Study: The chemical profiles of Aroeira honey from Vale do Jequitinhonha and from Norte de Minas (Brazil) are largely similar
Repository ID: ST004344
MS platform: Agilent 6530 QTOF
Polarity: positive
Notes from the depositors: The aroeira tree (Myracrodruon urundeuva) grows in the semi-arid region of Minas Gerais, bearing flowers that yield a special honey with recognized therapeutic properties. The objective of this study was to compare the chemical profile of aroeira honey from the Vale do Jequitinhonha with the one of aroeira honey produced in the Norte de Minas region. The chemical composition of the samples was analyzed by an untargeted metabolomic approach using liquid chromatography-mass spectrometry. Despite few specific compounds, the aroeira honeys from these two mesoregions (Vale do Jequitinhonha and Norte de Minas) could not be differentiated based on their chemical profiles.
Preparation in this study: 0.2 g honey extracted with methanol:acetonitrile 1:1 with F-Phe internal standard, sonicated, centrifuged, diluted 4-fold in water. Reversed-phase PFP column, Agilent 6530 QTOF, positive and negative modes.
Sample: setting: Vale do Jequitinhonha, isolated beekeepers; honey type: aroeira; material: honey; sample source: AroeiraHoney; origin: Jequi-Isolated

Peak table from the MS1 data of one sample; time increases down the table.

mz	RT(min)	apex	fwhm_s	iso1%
325.035	11.59	2.6e3	8	-
641.334	11.59	1.9e3	4	-
159.084	11.59	1.8e3	11	-
245.031	11.59	1.5e3	6	-
149.096	11.59	1.3e3	11	-
142.947	11.59	1.0e3	5	-
311.013	11.59	1.0e3	4	-
309.208	11.59	9.6e2	3	-
152.016	11.59	9.3e2	9	-
303.145	11.60	2.1e3	13	-
122.129	11.60	1.6e3	12	-
363.113	11.60	1.3e3	7	-
477.823	11.60	1.1e3	14	-
251.126	11.60	9.6e2	9	-
124.040	11.60	8.7e2	3	-
281.099	11.61	1.7e3	11	-
245.085	11.61	1.3e3	2	-
239.123	11.61	1.0e3	3	-
478.170	11.61	9.9e2	3	-
229.142	11.62	2.2e3	5	-
291.197	11.62	1.0e3	6	-
143.059	11.62	9.3e2	7	-
215.126	11.62	8.6e2	4	-
269.100	11.64	1.5e3	6	-
186.148	11.64	1.3e3	19	-
207.032	11.64	1.1e3	12	-
137.094	11.64	9.9e2	5	-
134.097	11.64	9.8e2	17	-
281.043	11.64	9.1e2	15	-
165.091	11.64	9.0e2	5	-
265.024	11.64	8.7e2	11	-
170.995	11.64	8.6e2	5	-
337.120	11.64	1.5e3	7	-
181.053	11.64	1.4e3	5	-
281.047	11.64	1.0e3	11	-
223.131	11.65	2.7e3	8	-
195.094	11.65	1.8e3	6	-
181.056	11.65	1.5e3	8	-
330.175	11.65	1.3e3	7	-
110.071	11.65	1.2e3	11	-
265.104	11.65	1.2e3	6	-
227.126	11.66	3.1e3	5	-
532.295	11.66	1.8e3	5	-
151.113	11.66	1.0e3	11	-
385.144	11.66	9.1e2	4	-
243.120	11.67	2.2e3	4	-
133.102	11.67	2.0e3	3	-
129.100	11.67	1.5e3	8	-
209.115	11.67	1.3e3	6	-
245.079	11.67	1.3e3	18	-
261.105	11.67	1.2e3	9	-
217.081	11.67	1.2e3	5	-
334.153	11.67	1.2e3	6	-
133.066	11.67	1.1e3	7	-
161.095	11.67	1.0e3	18	-
269.024	11.67	8.7e2	3	-
267.118	11.68	1.9e3	7	-
349.187	11.68	1.2e3	9	-
241.119	11.68	1.1e3	9	-
144.102	11.68	8.8e2	12	-
204.889	11.69	1.1e3	8	-
137.099	11.69	1.0e3	4	-
473.830	11.69	9.1e2	18	-
309.203	11.69	9.1e2	2	-
151.109	11.69	8.4e2	5	-
150.127	11.69	1.8e3	10	-
217.107	11.69	1.6e3	14	-
243.034	11.69	1.5e3	4	-
299.163	11.69	1.2e3	10	-
353.093	11.69	1.1e3	6	-
363.107	11.69	1.1e3	4	-
216.981	11.69	1.0e3	8	-
373.184	11.70	2.0e3	5	-
261.131	11.70	1.5e3	4	-
280.152	11.70	1.5e3	4	-
432.192	11.70	1.4e3	8	42
261.044	11.70	1.2e3	15	-
429.240	11.70	9.3e2	10	-
136.112	11.71	1.7e3	22	-
349.096	11.71	1.7e3	4	-
163.121	11.71	1.2e3	21	-
414.196	11.71	9.3e2	3	-
109.075	11.72	2.0e3	17	-
223.065	11.72	9.7e2	5	-
371.315	11.72	8.5e2	5	-
353.303	11.73	1.6e3	61	-
234.148	11.73	1.3e3	18	-
299.088	11.73	1.0e3	2	-
289.128	11.73	9.8e2	6	-
232.132	11.74	2.9e3	7	-
325.272	11.74	1.4e3	6	-
341.266	11.74	1.2e3	23	-
143.063	11.74	1.1e3	7	-
273.096	11.74	1.1e3	4	-
455.179	11.74	9.4e2	4	-
150.112	11.75	1.9e3	3	-
265.024	11.75	1.5e3	5	-
336.105	11.75	9.7e2	10	-
361.222	11.75	9.7e2	9	-
221.119	11.75	9.6e2	7	-
297.130	11.75	9.0e2	10	-
287.155	11.75	8.6e2	3	-
295.163	11.75	8.5e2	10	-
123.117	11.75	1.4e3	15	-
209.113	11.75	1.4e3	2	-
477.822	11.75	1.3e3	19	-
255.120	11.75	9.9e2	20	-
114.066	11.75	9.2e2	14	-
344.147	11.76	1.5e3	4	-
307.116	11.76	1.5e3	5	-
179.069	11.76	1.1e3	11	-
211.135	11.76	8.7e2	6	-
273.172	11.77	2.1e3	3	-
107.049	11.77	2.0e3	6	-
288.979	11.77	1.9e3	4	-
237.006	11.77	1.8e3	4	-
379.106	11.77	1.4e3	3	-
175.024	11.77	1.3e3	3	-
209.048	11.77	1.2e3	6	-
248.000	11.78	2.8e3	5	-
234.061	11.78	2.6e3	4	-
327.072	11.78	2.5e3	3	-
250.040	11.78	2.2e3	5	-
237.108	11.78	2.1e3	6	-
346.155	11.78	1.6e3	4	-
142.122	11.78	1.5e3	7	-
239.089	11.78	1.4e3	14	-
232.028	11.78	1.4e3	3	-
110.071	11.78	1.4e3	9	-
270.119	11.78	1.2e3	6	-
415.270	11.78	1.1e3	7	-
685.360	11.78	1.1e3	3	-
311.110	11.78	1.0e3	5	-
389.207	11.78	9.0e2	7	-
170.996	11.78	8.7e2	6	-
363.171	11.78	8.6e2	10	-
353.106	11.78	8.5e2	5	-
237.008	11.79	2.4e3	5	-
237.110	11.79	2.0e3	8	-
309.126	11.79	1.7e3	13	-
331.173	11.79	1.7e3	8	-
194.973	11.79	1.1e3	3	-
133.098	11.79	1.0e3	5	-
141.958	11.79	9.7e2	7	-
392.289	11.79	8.9e2	19	-
221.028	11.79	8.7e2	5	-
361.098	11.79	8.4e2	7	-
321.125	11.80	2.6e3	6	-
181.122	11.80	2.5e3	5	-
179.107	11.80	1.3e3	4	-
309.206	11.80	1.2e3	15	-
349.181	11.80	1.2e3	6	-
279.123	11.80	1.1e3	6	-
469.155	11.80	9.5e2	3	-
246.206	11.80	3.0e3	5	-
262.237	11.80	2.5e3	5	-
153.130	11.80	2.0e3	5	-
369.153	11.80	1.7e3	6	-
325.127	11.80	1.5e3	8	-
361.215	11.80	1.5e3	4	-
273.179	11.80	1.4e3	6	-
135.116	11.80	1.4e3	7	-
382.149	11.80	1.3e3	19	-
368.067	11.80	1.2e3	23	-
299.058	11.80	1.1e3	4	-
210.149	11.80	1.0e3	5	-
263.163	11.80	9.2e2	9	-
137.097	11.80	9.0e2	4	-
377.184	11.80	8.4e2	14	-
289.102	11.81	2.6e3	4	-
111.045	11.81	2.5e3	8	-
163.114	11.81	2.4e3	5	-
369.062	11.81	2.0e3	29	-
268.065	11.81	1.9e3	25	-
253.104	11.81	1.7e3	6	-
198.149	11.81	1.6e3	6	-
441.297	11.81	1.3e3	16	-
271.116	11.81	1.3e3	22	-
305.065	11.81	1.3e3	3	-
150.111	11.81	1.2e3	5	-
269.106	11.81	1.1e3	8	-
223.064	11.81	9.5e2	10	-
299.157	11.81	8.7e2	10	-
315.106	11.82	2.9e3	4	-
209.119	11.82	2.6e3	3	-
243.156	11.82	1.8e3	11	-
112.955	11.82	1.4e3	15	-
149.096	11.82	1.2e3	11	-
239.127	11.82	9.6e2	7	-
263.126	11.82	8.7e2	5	-
316.119	11.83	1.5e3	6	-
313.178	11.83	1.3e3	18	-
121.099	11.83	1.3e3	11	-
299.091	11.83	1.3e3	3	-
265.022	11.83	1.2e3	7	-
249.045	11.83	1.1e3	5	-
149.114	11.83	1.1e3	12	-
209.052	11.83	1.1e3	4	-
207.034	11.83	9.8e2	8	-
139.075	11.83	9.0e2	11	-
428.231	11.84	3.0e3	4	-
281.045	11.84	1.4e3	14	-
317.118	11.84	1.3e3	4	-
446.795	11.84	1.3e3	14	-
316.114	11.84	1.2e3	5	-
349.191	11.84	1.1e3	6	-
264.104	11.84	1.0e3	4	-
381.196	11.84	8.5e2	4	-
173.096	11.84	8.5e2	7	-
164.931	11.85	9.3e2	5	-
146.062	11.85	8.6e2	14	-
213.149	11.85	2.7e3	6	-
100.957	11.85	1.8e3	21	-
136.022	11.85	1.7e3	6	-
261.129	11.85	1.4e3	10	-
275.117	11.85	1.2e3	15	-
137.964	11.85	8.7e2	10	-
240.942	11.86	2.8e3	84	-
223.133	11.86	1.2e3	6	-
287.148	11.86	1.2e3	3	-
425.218	11.86	1.1e3	4	-
204.888	11.86	1.0e3	4	-
371.230	11.86	8.8e2	5	-
133.928	11.87	1.6e3	15	-
151.075	11.87	1.4e3	7	-
116.931	11.87	1.2e3	18	-
153.088	11.87	1.1e3	6	-
576.322	11.87	9.9e2	2	-
279.065	11.88	2.1e3	6	-
365.114	11.88	2.1e3	20	-
216.979	11.88	1.4e3	7	-
421.073	11.88	1.2e3	6	-
337.115	11.88	1.2e3	10	-
349.181	11.88	1.1e3	4	-
412.176	11.88	9.5e2	5	-
405.105	11.88	8.5e2	2	-
129.102	11.89	1.8e3	20	-
134.100	11.89	1.2e3	4	-
429.243	11.89	1.2e3	6	-
126.968	11.89	1.1e3	5	-
221.116	11.89	1.1e3	18	-
309.092	11.89	1.1e3	11	-
105.034	11.89	1.1e3	7	-
138.101	11.89	1.0e3	16	-
104.106	11.89	9.6e2	6	-
229.143	11.89	8.6e2	3	-
348.123	11.90	2.3e3	31	-
167.036	11.90	1.7e3	11	-
201.020	11.90	1.2e3	5	-
160.116	11.90	9.0e2	6	-
473.831	11.90	8.6e2	6	-
405.170	11.90	8.4e2	4	-
293.129	11.91	2.2e3	5	-
244.942	11.91	1.9e3	23	-
273.176	11.91	1.2e3	5	-
116.976	11.91	1.2e3	18	-
162.113	11.91	1.0e3	26	-
120.081	11.91	1.8e3	32	-
150.122	11.91	1.7e3	5	-
317.116	11.91	1.2e3	5	-
350.233	11.91	1.1e3	4	-
384.198	11.91	9.4e2	9	-
455.185	11.91	9.4e2	8	-
338.342	11.91	9.1e2	8	-
269.061	11.91	9.0e2	5	-
264.172	11.91	8.9e2	8	-
249.110	11.92	3.0e3	4	-
441.802	11.92	1.6e3	22	38
223.097	11.92	1.4e3	4	-
207.100	11.92	1.2e3	10	-
134.097	11.92	1.2e3	7	-
421.210	11.92	9.7e2	16	-
123.044	11.92	8.7e2	5	-
449.791	11.93	2.1e3	32	-
346.158	11.93	2.0e3	4	-
309.131	11.93	2.0e3	6	-
334.158	11.93	1.4e3	5	-
363.116	11.93	1.2e3	5	-
261.044	11.93	1.1e3	6	-
102.128	11.94	2.6e3	63	-
305.129	11.94	2.4e3	7	-
265.143	11.94	1.9e3	5	-
244.942	11.94	1.8e3	15	-
150.129	11.94	1.6e3	7	-
143.061	11.94	1.4e3	13	-
122.053	11.94	8.6e2	3	-
397.329	11.94	8.4e2	10	-
315.153	11.95	2.6e3	12	-
325.128	11.95	1.7e3	5	-
111.090	11.95	1.6e3	5	-
261.133	11.95	1.3e3	12	-
132.102	11.95	1.3e3	18	-
128.144	11.95	1.1e3	10	-
120.953	11.95	1.0e3	17	-
134.893	11.95	1.0e3	13	-
201.015	11.95	9.5e2	6	-
149.114	11.95	8.7e2	4	-
303.148	11.96	1.4e3	8	-
179.068	11.96	1.2e3	7	-
204.892	11.96	1.1e3	3	-
133.065	11.96	1.0e3	10	-
339.137	11.96	9.8e2	11	-
306.131	11.96	8.6e2	4	-
201.124	11.96	1.8e3	28	-
220.113	11.96	1.4e3	4	-
209.048	11.96	1.3e3	9	-
194.120	11.96	1.3e3	3	-
325.272	11.96	1.2e3	14	-
123.118	11.96	1.1e3	5	-
361.101	11.96	1.1e3	8	-
247.129	11.96	9.6e2	5	-
313.127	11.97	2.5e3	7	-
450.244	11.97	2.4e3	5	42
351.135	11.97	1.3e3	4	-
165.091	11.97	1.2e3	7	-
336.105	11.97	1.2e3	7	-
305.157	11.97	1.2e3	4	-
476.212	11.97	1.1e3	4	-
191.104	11.97	8.4e2	9	-
445.796	11.98	3.1e3	111	30
186.149	11.98	1.4e3	11	-
363.111	11.98	1.2e3	5	-
234.152	11.98	1.1e3	6	-
281.042	11.98	1.1e3	3	-
255.167	11.98	1.0e3	12	-
137.964	11.98	9.0e2	6	-
273.133	11.99	1.3e3	8	-
153.133	11.99	1.3e3	4	-
153.091	11.99	1.2e3	8	-
241.087	11.99	1.2e3	5	-
303.145	11.99	1.0e3	5	-
349.185	11.99	9.7e2	3	-
137.095	11.99	8.4e2	8	-
348.086	12.00	2.2e3	25	-
365.110	12.00	1.5e3	7	-
349.094	12.00	1.4e3	15	-
217.105	12.00	1.3e3	5	-
361.143	12.00	1.2e3	4	-
204.888	12.00	9.8e2	4	-
144.100	12.00	8.6e2	7	-
311.138	12.00	8.5e2	5	-
353.243	12.01	2.3e3	4	-
367.163	12.01	2.3e3	3	-
355.129	12.01	1.4e3	9	-
179.073	12.01	1.3e3	3	-
128.142	12.01	1.2e3	6	-
317.122	12.01	1.1e3	4	-
193.158	12.01	1.0e3	16	-
457.191	12.01	9.2e2	8	-
135.044	12.02	3.2e3	5	-
150.114	12.02	1.7e3	5	-
313.182	12.02	1.3e3	5	-
170.155	12.02	1.2e3	4	-
233.077	12.02	1.1e3	17	-
417.209	12.02	1.1e3	2	-
265.023	12.02	1.1e3	6	-
253.142	12.02	8.5e2	8	-
361.149	12.02	8.4e2	4	-
377.112	12.02	3.1e3	4	29
405.247	12.02	2.7e3	12	-
223.133	12.02	2.1e3	5	-
159.083	12.02	1.9e3	23	-
625.303	12.02	1.5e3	4	-
287.147	12.02	1.5e3	4	-
133.050	12.02	1.2e3	31	-
111.091	12.02	1.2e3	5	-
198.147	12.02	1.1e3	8	-
263.124	12.02	1.1e3	9	-
319.115	12.02	9.3e2	4	-
264.178	12.02	9.1e2	6	-
336.146	12.02	9.0e2	2	-
158.191	12.03	1.4e3	5	-
241.121	12.03	8.9e2	5	-
425.212	12.03	8.8e2	4	-
330.177	12.03	8.5e2	6	-
109.029	12.05	1.0e3	9	-
137.133	12.07	1.8e3	4	-
183.079	12.07	1.6e3	2	-
182.983	12.07	1.6e3	5	-
255.268	12.07	1.4e3	4	-
113.059	12.07	1.4e3	5	-
140.998	12.07	9.6e2	4	-
151.112	12.07	8.6e2	15	-
121.030	12.07	1.7e3	5	-
205.085	12.08	3.0e3	5	-
143.958	12.08	2.8e3	7	-
197.077	12.08	1.8e3	5	-
101.965	12.08	1.7e3	3	-
168.981	12.08	1.0e3	5	-
130.120	12.08	1.0e3	4	-
169.119	12.08	8.6e2	5	-
100.956	12.09	1.8e3	5	-
105.069	12.09	9.7e2	3	-
299.087	12.10	2.7e3	4	-
367.064	12.10	2.2e3	3	-
221.080	12.10	1.7e3	4	-
185.042	12.10	1.5e3	5	-
115.958	12.10	1.4e3	7	-
140.962	12.10	1.3e3	6	-
139.964	12.10	1.3e3	5	-
